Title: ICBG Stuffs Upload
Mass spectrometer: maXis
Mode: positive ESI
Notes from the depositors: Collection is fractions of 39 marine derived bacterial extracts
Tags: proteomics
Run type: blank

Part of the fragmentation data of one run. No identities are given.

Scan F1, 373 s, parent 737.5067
m/z (Th):
737.496; 368.272; 735.460; 335.222; 422.336; 695.230; 489.087; 397.071; 536.263; 337.069; 369.307; 450.242; 727.347; 245.057; 489.984; 559.006; 246.175; 300.037; 331.007; 342.233; 410.000; 462.108; 410.991; 529.918; 735.085; 373.142; 389.072; 471.098
relative abundance:
1.000; 0.053; 0.048; 0.044; 0.044; 0.043; 0.042; 0.041; 0.040; 0.037; 0.037; 0.036; 0.036; 0.035; 0.035; 0.035; 0.033; 0.033; 0.033; 0.033; 0.033; 0.033; 0.032; 0.032; 0.032; 0.031; 0.031; 0.031

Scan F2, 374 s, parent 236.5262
m/z (Th):
134.959; 189.970; 138.093; 132.989; 98.985; 123.087; 165.056; 207.108; 119.085; 188.969; 234.892; 114.966; 190.947; 233.970; 146.102; 167.060; 206.113; 152.023; 169.032; 148.988; 191.013; 225.985; 134.978; 174.920; 154.037; 215.986
relative abundance:
1.000; 0.983; 0.950; 0.867; 0.850; 0.833; 0.833; 0.833; 0.800; 0.800; 0.800; 0.767; 0.767; 0.767; 0.750; 0.750; 0.750; 0.733; 0.733; 0.717; 0.717; 0.717; 0.683; 0.683; 0.667; 0.667

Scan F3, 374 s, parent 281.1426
m/z (Th):
223.063; 207.068; 151.023; 149.044; 208.069; 209.064; 209.011; 193.018; 133.012; 224.063; 169.036; 225.047; 225.069; 207.032; 226.072; 189.018; 152.027; 226.040; 170.031; 140.066; 227.017; 192.936; 231.988; 190.011; 232.952; 186.991; 202.119; 132.923
relative abundance:
1.000; 0.614; 0.431; 0.425; 0.335; 0.223; 0.208; 0.186; 0.175; 0.167; 0.166; 0.145; 0.145; 0.133; 0.131; 0.128; 0.127; 0.125; 0.124; 0.091; 0.091; 0.087; 0.087; 0.084; 0.084; 0.081; 0.081; 0.080

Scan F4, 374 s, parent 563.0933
m/z (Th):
563.091; 387.019; 223.064; 147.066; 561.388; 432.067; 543.210; 460.944; 172.151; 169.029; 359.027; 416.046; 557.038; 419.003; 513.099; 523.638; 126.074; 335.181; 102.066; 210.106; 177.104; 303.848; 341.016; 372.013; 143.068; 285.008; 402.964; 407.102
relative abundance:
1.000; 0.348; 0.326; 0.274; 0.258; 0.232; 0.219; 0.216; 0.213; 0.200; 0.200; 0.200; 0.200; 0.197; 0.190; 0.190; 0.187; 0.187; 0.184; 0.181; 0.177; 0.177; 0.177; 0.177; 0.174; 0.174; 0.174; 0.174

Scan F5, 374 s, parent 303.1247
m/z (Th):
268.974; 212.236; 105.074; 250.977; 208.053; 268.030; 207.019; 121.048; 247.969; 284.963; 194.947; 287.045; 229.062; 282.983; 174.988; 132.973; 185.925; 134.965; 236.097; 285.007; 130.986; 133.857; 226.063; 241.937; 192.934; 193.056; 212.261; 215.063
relative abundance:
1.000; 0.597; 0.493; 0.472; 0.431; 0.431; 0.417; 0.410; 0.396; 0.389; 0.382; 0.382; 0.354; 0.340; 0.333; 0.326; 0.326; 0.319; 0.319; 0.319; 0.312; 0.312; 0.312; 0.312; 0.306; 0.306; 0.306; 0.306

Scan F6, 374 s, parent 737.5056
m/z (Th):
737.501; 422.340; 433.016; 461.254; 381.291; 237.116; 109.080; 265.160; 365.788; 485.930; 380.995; 202.062; 734.761; 595.948; 636.096; 279.212; 391.972; 400.975; 353.051; 359.212; 527.262; 564.072; 160.110; 421.184; 482.792; 412.954; 456.254; 459.530
relative abundance:
1.000; 0.078; 0.050; 0.050; 0.050; 0.048; 0.046; 0.043; 0.041; 0.041; 0.040; 0.039; 0.039; 0.038; 0.038; 0.038; 0.038; 0.038; 0.037; 0.037; 0.037; 0.037; 0.036; 0.036; 0.036; 0.036; 0.035; 0.035

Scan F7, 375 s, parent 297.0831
m/z (Th):
266.997; 248.987; 265.018; 283.030; 267.995; 225.041; 190.996; 285.032; 268.991; 226.036; 281.049; 284.030; 264.089; 209.016; 211.041; 208.909; 224.025; 141.008; 263.117; 48.931; 155.033; 225.080; 256.983; 95.080; 135.156; 249.989; 208.954; 277.086
relative abundance:
1.000; 0.636; 0.557; 0.443; 0.361; 0.342; 0.307; 0.272; 0.266; 0.247; 0.247; 0.234; 0.206; 0.199; 0.187; 0.184; 0.180; 0.174; 0.174; 0.171; 0.171; 0.168; 0.168; 0.165; 0.161; 0.161; 0.158; 0.158

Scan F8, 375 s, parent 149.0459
m/z (Th):
107.073; 133.017; 85.043; 138.987; 135.012
relative abundance:
1.000; 0.887; 0.755; 0.660; 0.509

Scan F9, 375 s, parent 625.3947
m/z (Th):
625.391; 149.045; 243.115; 561.049; 584.353; 623.059; 410.741; 622.900; 474.330; 315.193; 343.124; 417.064; 352.188; 407.219; 340.080; 194.958; 215.093; 306.955; 220.965; 259.117; 310.018; 482.801; 428.093; 450.504; 477.034; 173.094; 221.201; 446.941
relative abundance:
1.000; 0.160; 0.135; 0.120; 0.102; 0.102; 0.100; 0.099; 0.094; 0.093; 0.093; 0.093; 0.090; 0.088; 0.087; 0.085; 0.085; 0.085; 0.084; 0.084; 0.084; 0.084; 0.082; 0.082; 0.082; 0.081; 0.081; 0.081

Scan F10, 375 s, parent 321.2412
m/z (Th):
149.044; 209.046; 167.051; 211.033; 319.218; 255.223; 218.104; 193.051; 230.989; 119.086; 147.077; 214.024; 237.033; 226.931; 230.048; 160.987; 315.938; 151.056; 252.992; 152.023; 287.021; 150.065; 203.175; 249.183; 256.948; 227.025; 311.006; 144.085
relative abundance:
1.000; 0.860; 0.817; 0.742; 0.624; 0.591; 0.581; 0.570; 0.570; 0.559; 0.559; 0.559; 0.559; 0.548; 0.538; 0.527; 0.527; 0.516; 0.516; 0.505; 0.505; 0.495; 0.495; 0.484; 0.484; 0.473; 0.462; 0.452

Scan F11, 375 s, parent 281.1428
m/z (Th):
223.062; 207.068; 151.025; 133.015; 224.063; 225.078; 149.045; 208.072; 193.018; 115.004; 169.035; 152.028; 227.024; 149.026; 228.028; 268.974; 226.083; 209.062; 102.957; 211.139; 132.985; 196.973; 152.983; 203.005; 205.053; 229.018; 229.990; 113.890
relative abundance:
1.000; 0.834; 0.528; 0.384; 0.298; 0.279; 0.274; 0.233; 0.220; 0.198; 0.184; 0.143; 0.143; 0.136; 0.136; 0.136; 0.126; 0.118; 0.098; 0.098; 0.095; 0.093; 0.092; 0.092; 0.090; 0.090; 0.090; 0.087

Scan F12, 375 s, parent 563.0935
m/z (Th):
563.089; 149.048; 460.941; 344.976; 140.994; 164.107; 292.008; 561.397; 561.387; 370.978; 256.043; 386.964; 281.182; 275.991; 332.993; 415.052; 369.192; 396.013; 533.992; 478.962; 207.035; 374.718; 281.880; 333.171; 190.912; 235.148; 327.018; 129.063
relative abundance:
1.000; 0.222; 0.198; 0.190; 0.183; 0.181; 0.173; 0.173; 0.171; 0.163; 0.159; 0.159; 0.156; 0.154; 0.154; 0.151; 0.149; 0.146; 0.141; 0.139; 0.137; 0.137; 0.134; 0.134; 0.132; 0.132; 0.132; 0.129
